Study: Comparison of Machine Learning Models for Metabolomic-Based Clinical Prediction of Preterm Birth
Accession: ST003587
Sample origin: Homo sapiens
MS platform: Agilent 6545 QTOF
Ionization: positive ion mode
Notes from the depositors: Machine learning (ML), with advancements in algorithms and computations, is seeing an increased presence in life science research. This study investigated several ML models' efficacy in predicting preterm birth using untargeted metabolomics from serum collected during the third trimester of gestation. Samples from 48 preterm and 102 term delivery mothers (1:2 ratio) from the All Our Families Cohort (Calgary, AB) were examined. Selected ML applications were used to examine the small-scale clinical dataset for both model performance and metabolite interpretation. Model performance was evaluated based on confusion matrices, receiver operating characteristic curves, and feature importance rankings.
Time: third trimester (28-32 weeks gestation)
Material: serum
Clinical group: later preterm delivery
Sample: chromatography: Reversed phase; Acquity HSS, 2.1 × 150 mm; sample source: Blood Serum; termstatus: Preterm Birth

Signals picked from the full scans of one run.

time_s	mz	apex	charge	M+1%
372	211.094	7.9e3	1	7
372	233.075	3.4e3	1	11
377	205.131	9.7e3	1	10
378	144.138	4.0e3	1	10
379	255.120	3.4e3	-	-
386	389.250	5.9e3	-	-
386	180.102	3.4e4	1	7
387	315.177	5.1e4	1	9
392	238.178	3.6e3	1	12
393	191.104	4.8e3	1	11
393	113.963	3.8e3	-	-
394	237.146	3.7e3	-	-
395	194.118	7.4e4	1	7
395	148.112	4.9e3	1	10
397	295.151	9.2e3	1	10
397	224.128	6.2e3	1	11
397	233.115	5.3e3	1	13
397	283.152	4.0e5	1	12
397	243.159	1.2e4	1	9
397	261.170	1.2e4	1	12
397	255.156	6.3e3	1	12
397	305.133	5.5e3	1	11
398	170.575	5.5e3	2	18
401	241.177	9.8e3	1	9
402	285.166	6.7e3	1	12
404	263.161	4.9e3	1	16
406	148.562	4.0e3	-	-
406	199.132	3.8e3	1	10
408	329.193	8.1e3	1	15
408	144.139	1.0e4	1	7
410	269.136	9.0e3	1	9
411	311.182	8.4e3	1	14
413	327.177	1.8e4	1	9
414	373.219	5.1e3	1	16
414	235.131	7.5e4	1	8
414	237.146	3.6e3	1	17
415	449.213	1.7e5	1	15
415	241.075	1.2e4	1	8
415	459.166	6.0e3	1	15
415	458.160	5.8e3	-	-
415	298.073	4.0e3	1	15
416	247.092	1.5e5	1	6
416	225.110	1.3e5	1	7
416	185.118	5.1e4	1	7
416	443.195	4.8e4	1	12
416	222.102	3.7e4	2	19
416	203.128	3.1e4	1	6
416	141.554	2.8e4	1	2
416	471.194	1.8e4	1	12
416	125.096	8.7e3	1	8
416	645.315	5.9e3	1	23
416	157.122	5.6e3	1	10
416	465.177	3.7e3	1	16
416	266.173	1.6e4	1	9
417	213.147	5.9e3	1	10
418	295.151	6.2e3	1	12
419	299.110	7.5e3	1	12
424	261.110	9.1e3	1	10
424	447.292	7.5e3	1	17
424	89.507	5.6e3	-	-
426	213.147	1.1e5	1	6
426	279.156	3.5e3	1	12
426	61.007	6.6e3	-	-
427	315.177	2.2e4	1	10
431	227.059	3.7e3	-	-
431	257.175	4.1e5	1	12
431	294.159	3.2e4	2	27
431	603.281	1.4e4	1	20
431	157.070	7.3e3	2	16
431	329.104	6.5e3	1	13
431	382.144	3.9e3	1	13
431	297.168	3.3e6	1	19
431	275.186	2.8e5	1	12
431	593.328	2.8e5	1	26
431	587.310	9.9e4	1	21
431	319.149	7.2e4	1	9
431	177.583	2.8e4	2	16
431	313.135	1.7e4	1	9
431	889.486	1.0e4	1	32
431	239.164	9.5e3	1	10
431	615.308	8.8e3	1	21
431	602.275	8.2e3	-	-
431	609.292	4.4e3	1	24
431	125.096	4.4e3	-	-
432	571.345	1.1e5	1	22
432	171.102	7.7e3	1	9
432	359.137	3.5e3	1	15
435	266.145	7.1e3	2	26
436	201.148	6.2e3	1	11
436	149.570	4.8e3	-	-
436	238.132	3.5e3	2	28
441	207.136	4.9e4	1	8
441	213.147	3.6e3	1	11
442	261.110	4.7e5	1	11
442	395.204	5.2e4	1	13
444	227.126	1.1e5	1	7
444	274.274	1.3e4	1	12
446	347.209	1.0e5	2	30
446	238.133	9.8e4	2	19
446	241.141	3.7e4	1	8
